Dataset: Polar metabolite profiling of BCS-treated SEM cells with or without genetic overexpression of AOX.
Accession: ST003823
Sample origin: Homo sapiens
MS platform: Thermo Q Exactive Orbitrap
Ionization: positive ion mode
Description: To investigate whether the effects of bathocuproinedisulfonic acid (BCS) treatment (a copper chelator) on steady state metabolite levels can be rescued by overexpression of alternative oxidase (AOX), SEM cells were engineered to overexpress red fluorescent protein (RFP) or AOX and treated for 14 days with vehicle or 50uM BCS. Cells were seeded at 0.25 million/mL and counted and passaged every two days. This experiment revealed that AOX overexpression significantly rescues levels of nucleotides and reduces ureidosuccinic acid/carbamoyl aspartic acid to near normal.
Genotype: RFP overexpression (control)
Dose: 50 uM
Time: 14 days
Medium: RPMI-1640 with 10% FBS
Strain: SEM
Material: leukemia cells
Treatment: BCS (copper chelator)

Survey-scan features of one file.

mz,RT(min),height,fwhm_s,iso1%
304.083,3.13,8.7e4,14,-
288.106,3.13,6.0e4,15,-
139.123,3.13,4.2e4,12,-
167.092,3.16,1.9e5,14,-
504.886,3.16,7.3e4,18,-
144.065,3.16,5.2e4,38,-
248.169,3.16,4.8e4,36,-
214.107,3.16,3.8e4,21,-
104.070,3.18,5.0e5,84,-
232.117,3.18,2.5e5,20,-
120.065,3.18,1.3e5,82,-
693.986,3.18,6.4e4,18,-
218.080,3.18,5.3e4,23,-
173.092,3.18,4.4e4,11,-
165.091,3.18,4.0e4,36,-
265.003,3.18,3.6e4,21,-
293.174,3.18,3.4e4,41,-
766.939,3.18,3.4e4,11,-
192.086,3.21,1.3e5,12,-
631.023,3.21,8.3e4,21,-
399.062,3.21,6.0e4,23,-
96.044,3.21,5.7e4,13,-
173.132,3.21,3.5e4,15,-
246.169,3.23,4.5e5,25,11
170.092,3.23,1.5e5,15,-
124.112,3.23,1.2e5,36,-
302.195,3.23,6.6e4,30,-
164.066,3.23,6.2e4,60,-
135.080,3.23,6.0e4,51,-
242.222,3.23,5.9e4,39,-
526.430,3.23,4.1e4,27,-
214.143,3.23,3.6e4,47,-
942.810,3.26,1.2e5,21,41
472.913,3.26,7.2e4,24,-
142.061,3.26,6.1e4,8,-
200.091,3.26,5.0e4,22,-
195.137,3.26,4.5e4,68,-
97.076,3.26,4.1e4,29,-
83.085,3.26,4.1e4,25,-
193.001,3.26,3.8e4,30,-
188.128,3.28,3.8e5,33,-
243.111,3.28,1.5e5,13,-
272.112,3.28,7.9e4,25,-
154.086,3.28,7.5e4,83,-
239.175,3.28,6.2e4,18,-
188.091,3.28,6.0e4,45,-
142.122,3.31,3.4e5,35,-
455.176,3.31,1.3e5,36,-
250.093,3.31,1.2e5,15,-
253.127,3.31,9.4e4,45,-
148.096,3.31,7.0e4,33,-
537.019,3.31,6.3e4,33,-
263.095,3.31,5.8e4,16,-
110.060,3.31,5.2e4,13,-
187.071,3.31,5.1e4,9,-
235.169,3.31,4.3e4,41,-
164.091,3.31,3.7e4,9,-
926.817,3.33,8.4e4,27,-
240.086,3.33,7.7e4,22,-
97.652,3.33,6.9e4,7,-
189.196,3.33,6.6e4,87,-
648.457,3.33,6.6e4,145,-
448.230,3.33,6.0e4,76,-
174.148,3.33,5.2e4,28,-
457.302,3.33,4.9e4,60,-
229.117,3.33,4.4e4,16,-
215.138,3.33,4.1e4,18,-
259.128,3.36,4.6e5,16,-
235.153,3.36,4.7e4,36,-
932.826,3.36,3.7e4,13,-
290.122,3.38,8.4e4,21,-
193.133,3.38,6.9e4,84,-
270.154,3.38,6.1e4,40,-
482.403,3.38,6.0e4,128,-
218.110,3.38,5.7e4,93,-
254.107,3.38,5.7e4,71,-
124.075,3.38,5.7e4,25,-
256.154,3.38,5.6e4,49,-
528.909,3.38,4.8e4,24,-
219.174,3.38,4.5e4,27,-
280.099,3.38,4.1e4,61,-
294.226,3.38,3.8e4,18,-
246.133,3.38,3.7e4,25,-
662.017,3.41,1.3e5,27,-
147.076,3.41,1.1e5,19,-
383.215,3.41,7.7e4,74,-
116.070,3.41,7.1e4,102,-
158.190,3.41,6.3e4,15,-
524.957,3.41,5.8e4,28,-
363.170,3.41,4.3e4,48,-
140.070,3.41,4.2e4,19,-
98.984,3.41,3.6e4,40,-
241.059,3.43,9.1e4,37,-
343.003,3.43,9.1e4,25,-
272.060,3.43,8.1e4,12,-
276.194,3.43,6.4e4,82,-
627.923,3.43,5.8e4,16,-
271.044,3.43,5.8e4,18,-
434.332,3.43,5.2e4,107,-
121.086,3.43,4.5e4,65,-
71.085,3.43,4.1e4,12,-
281.174,3.43,3.7e4,10,-
172.116,3.46,1.6e5,103,-
906.890,3.46,1.2e5,25,-
900.851,3.46,1.1e5,18,40
533.441,3.46,8.4e4,74,-
160.096,3.46,6.4e4,81,-
134.081,3.46,5.3e4,10,-
149.070,3.46,5.1e4,49,-
125.107,3.46,5.1e4,13,-
559.994,3.46,4.8e4,33,-
549.952,3.46,4.8e4,16,-
97.763,3.46,4.1e4,10,-
396.197,3.46,3.6e4,39,-
122.096,3.48,5.0e5,22,-
599.054,3.48,2.8e5,27,32
894.844,3.48,2.5e5,21,39
97.652,3.48,1.2e5,16,-
470.898,3.48,5.4e4,27,-
73.028,3.48,4.4e4,13,-
526.430,3.48,4.2e4,10,-
270.315,3.51,4.2e5,34,-
101.071,3.51,2.0e5,16,-
347.143,3.51,1.6e5,18,-
269.210,3.51,1.0e5,122,-
100.039,3.51,1.0e5,15,-
548.009,3.51,9.9e4,30,-
157.071,3.51,9.4e4,12,-
393.063,3.51,8.7e4,18,-
327.046,3.51,7.9e4,16,-
438.376,3.51,7.1e4,85,-
97.101,3.51,6.9e4,7,-
85.028,3.51,6.6e4,22,-
454.923,3.51,6.1e4,18,-
87.044,3.51,6.0e4,28,-
87.104,3.51,4.7e4,16,-
137.071,3.51,4.4e4,16,-
136.061,3.53,2.0e5,19,-
444.377,3.53,1.4e5,123,-
290.086,3.53,1.1e5,13,-
907.885,3.53,1.1e5,27,-
425.986,3.53,9.3e4,38,-
139.050,3.53,7.4e4,60,-
228.231,3.53,7.3e4,88,-
123.091,3.53,6.6e4,19,-
531.407,3.53,5.9e4,101,-
457.301,3.53,5.9e4,29,-
250.999,3.53,5.4e4,197,-
609.911,3.53,4.9e4,9,-
136.075,3.53,4.3e4,48,-
381.168,3.53,3.9e4,10,-
252.996,3.53,3.7e4,12,-
139.086,3.53,3.5e4,15,-
177.148,3.53,3.5e4,13,-
905.887,3.56,3.2e5,24,-
523.954,3.56,2.6e5,27,-
532.013,3.56,2.4e5,25,-
111.055,3.56,9.7e4,94,-
422.975,3.56,7.3e4,43,-
294.053,3.56,6.1e4,50,-
537.165,3.56,6.0e4,112,-
283.077,3.56,6.0e4,10,-
388.252,3.56,4.7e4,30,-
381.018,3.58,2.7e5,26,22
167.081,3.58,1.2e5,28,-
271.318,3.58,8.4e4,31,-
481.939,3.58,7.8e4,57,-
97.101,3.58,7.1e4,7,-
525.950,3.58,5.8e4,27,-
207.017,3.58,4.8e4,98,-
293.173,3.58,4.1e4,7,-
197.117,3.58,3.7e4,13,-
152.070,3.60,3.7e5,15,-
315.087,3.60,1.4e5,19,-
182.065,3.60,1.1e5,10,-
461.357,3.60,9.9e4,90,-
877.908,3.60,9.2e4,16,-
284.075,3.60,7.3e4,29,-
283.189,3.60,5.5e4,101,-
174.112,3.60,5.5e4,18,-
461.204,3.60,5.2e4,69,-
214.070,3.60,5.1e4,18,-
110.060,3.60,4.9e4,37,-
143.154,3.60,4.4e4,24,-
71.084,3.60,4.1e4,66,-
279.179,3.60,3.8e4,41,-
252.049,3.60,3.8e4,15,-
124.075,3.60,3.5e4,7,-
721.500,3.63,1.2e5,124,-
269.045,3.63,8.2e4,6,-
134.060,3.63,8.1e4,15,-
445.727,3.63,6.4e4,12,-
230.247,3.63,5.2e4,74,-
193.001,3.63,4.7e4,18,-
277.199,3.63,4.2e4,104,-
106.050,3.63,4.2e4,10,-
285.205,3.63,4.1e4,13,-
468.386,3.63,3.7e4,15,-
214.090,3.65,1.7e5,85,-
146.117,3.65,1.5e5,18,-
